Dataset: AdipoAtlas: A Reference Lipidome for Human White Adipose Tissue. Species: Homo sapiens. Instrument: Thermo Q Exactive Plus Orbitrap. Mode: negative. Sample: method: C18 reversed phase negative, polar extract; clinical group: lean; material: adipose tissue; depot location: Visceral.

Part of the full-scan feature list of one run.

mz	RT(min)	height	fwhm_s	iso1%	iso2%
197.963	11.50	7.0e4	108	-	-
463.896	11.50	4.7e4	94	-	-
508.876	11.51	2.2e5	105	-	-
296.890	11.51	7.7e4	108	-	-
552.373	11.51	4.1e4	9	-	-
356.888	11.52	4.2e4	108	-	-
438.874	11.53	5.4e4	106	-	-
370.887	11.56	8.1e4	107	-	-
236.759	11.56	4.7e4	57	-	-
316.948	11.57	1.2e6	5	-	-
374.906	11.57	2.0e5	110	-	-
352.912	11.57	7.7e4	108	-	-
232.915	11.58	1.6e5	114	-	-
504.864	11.59	1.5e5	105	-	-
134.865	11.60	1.2e6	2	-	-
506.861	11.61	4.5e4	105	-	-
513.254	11.62	4.9e5	10	-	-
138.860	11.62	1.5e5	334	-	-
394.892	11.62	9.9e4	109	-	-
640.839	11.62	6.7e4	87	-	-
515.249	11.62	6.4e4	9	35	-
362.941	11.63	3.8e5	107	-	-
298.887	11.63	5.2e4	93	-	-
566.834	11.63	4.4e4	57	-	-
288.937	11.64	1.4e5	108	-	-
296.951	11.64	5.1e4	91	-	-
372.901	11.64	1.6e5	109	-	-
308.916	11.64	1.3e5	110	-	-
402.885	11.64	6.4e4	106	-	-
469.913	11.64	4.8e4	93	-	-
310.931	11.65	9.0e5	18	-	-
368.890	11.65	2.3e5	109	-	-
514.257	11.65	1.4e5	10	16	-
379.922	11.65	8.5e4	110	-	-
363.942	11.65	5.5e4	54	34	-
911.568	11.66	4.2e4	10	-	-
166.924	11.69	1.0e5	161	-	-
512.878	11.70	5.1e4	107	-	-
184.007	11.71	2.0e5	365	-	-
530.867	11.71	9.5e4	106	-	-
653.464	11.71	6.9e4	12	-	-
510.881	11.71	1.3e5	107	-	-
376.904	11.71	7.3e4	111	-	-
284.925	11.71	5.1e4	109	-	-
666.842	11.71	5.1e4	85	-	-
108.935	11.72	2.0e5	97	-	-
294.953	11.73	3.1e5	109	-	-
316.948	11.74	1.3e6	28	-	-
240.929	11.74	1.1e5	114	-	-
430.928	11.74	1.1e5	106	-	-
572.852	11.74	1.1e5	105	-	-
578.869	11.74	9.4e4	96	-	-
302.899	11.74	6.1e4	110	-	-
378.918	11.77	1.0e6	109	-	-
520.910	11.77	3.4e5	107	-	-
442.894	11.77	1.8e5	109	-	-
295.954	11.77	4.7e4	108	-	-
536.884	11.78	8.1e4	109	-	-
395.908	11.78	6.6e4	104	-	-
786.843	11.78	6.4e4	34	-	-
444.891	11.78	6.1e4	109	-	-
327.921	11.78	5.4e4	105	-	-
472.417	11.79	5.8e4	3	-	-
598.855	11.81	7.9e4	103	-	-
520.850	11.81	7.7e4	105	-	-
447.909	11.81	6.5e4	58	-	-
154.919	11.81	5.2e4	125	-	-
158.978	11.82	9.5e5	37	-	-
515.897	11.82	6.3e4	89	-	-
384.875	11.83	1.0e5	153	-	-
555.264	11.84	1.1e5	10	33	15
311.934	11.84	6.8e4	111	-	-
514.893	11.84	5.5e5	105	-	-
108.935	11.84	2.1e5	4	-	-
390.892	11.84	1.3e5	153	-	-
424.912	11.84	8.7e4	106	-	-
452.862	11.84	8.6e4	109	-	-
560.886	11.84	7.7e4	29	-	-
561.289	11.84	6.9e4	13	-	-
356.924	11.84	6.6e4	98	-	-
566.903	11.84	6.4e4	102	-	-
592.838	11.84	4.1e4	18	-	-
158.975	11.85	1.2e6	13	-	-
489.391	11.85	9.3e5	11	28	4
913.584	11.85	5.3e5	7	62	-
426.395	11.85	3.6e5	10	29	5
582.881	11.85	3.5e5	105	-	-
498.397	11.85	2.9e5	10	27	-
650.868	11.85	2.0e5	90	15	-
576.864	11.85	2.0e5	104	-	-
586.378	11.85	1.9e5	12	36	-
540.388	11.85	1.8e5	9	27	-
644.851	11.85	1.3e5	90	-	-
492.899	11.85	8.7e4	106	21	-
571.318	11.85	7.8e4	11	32	-
604.872	11.85	7.1e4	77	-	-
780.826	11.85	5.9e4	17	-	-
234.912	11.85	5.5e4	111	-	-
628.874	11.85	4.4e4	86	-	-
516.427	11.85	4.2e4	8	-	-
